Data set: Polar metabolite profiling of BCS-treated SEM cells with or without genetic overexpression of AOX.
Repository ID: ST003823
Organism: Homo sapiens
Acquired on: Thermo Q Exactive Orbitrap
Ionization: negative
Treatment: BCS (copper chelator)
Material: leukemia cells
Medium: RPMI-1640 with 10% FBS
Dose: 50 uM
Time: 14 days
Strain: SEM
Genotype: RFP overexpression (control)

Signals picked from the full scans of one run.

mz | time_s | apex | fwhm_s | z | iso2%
256.094 | 431 | 6.0e4 | 7 | - | -
319.048 | 432 | 1.9e5 | 7 | - | -
364.811 | 432 | 1.7e5 | 9 | - | -
579.001 | 432 | 1.7e5 | 12 | - | -
431.095 | 432 | 1.2e5 | 13 | - | -
123.999 | 433 | 1.3e6 | 10 | 1 | 9
260.993 | 433 | 1.1e6 | 3 | - | -
241.020 | 433 | 8.3e5 | 6 | - | -
276.987 | 433 | 5.8e5 | 3 | - | -
122.991 | 433 | 5.6e5 | 6 | - | -
275.979 | 433 | 5.6e5 | 3 | - | -
153.992 | 433 | 4.9e5 | 6 | - | -
197.030 | 433 | 4.4e5 | 7 | - | -
303.974 | 433 | 4.3e5 | 4 | - | -
322.996 | 433 | 2.9e5 | 9 | - | -
110.991 | 433 | 2.9e5 | 6 | - | -
398.957 | 433 | 2.9e5 | 4 | - | -
416.947 | 433 | 2.7e5 | 3 | - | -
334.990 | 433 | 2.6e5 | 9 | - | -
394.756 | 433 | 2.5e5 | 4 | - | -
425.003 | 433 | 2.3e5 | 6 | - | -
228.012 | 433 | 2.1e5 | 3 | - | -
518.962 | 433 | 1.8e5 | 7 | 1 | -
130.039 | 433 | 1.7e5 | 10 | - | -
270.101 | 433 | 1.7e5 | 54 | - | -
296.476 | 433 | 1.6e5 | 7 | - | -
165.067 | 433 | 1.6e5 | 10 | - | -
217.016 | 433 | 1.2e5 | 12 | - | -
197.045 | 433 | 1.2e5 | 10 | - | -
207.051 | 433 | 1.1e5 | 27 | - | -
157.051 | 433 | 1.1e5 | 48 | - | -
219.015 | 433 | 1.0e5 | 10 | - | -
273.072 | 433 | 9.5e4 | 11 | - | -
407.028 | 433 | 8.8e4 | 8 | - | -
96.009 | 433 | 8.6e4 | 26 | - | -
385.089 | 433 | 8.1e4 | 4 | - | -
293.051 | 433 | 6.5e4 | 9 | - | -
221.154 | 433 | 6.5e4 | 4 | - | -
259.130 | 433 | 6.4e4 | 4 | - | -
229.083 | 433 | 5.9e4 | 6 | - | -
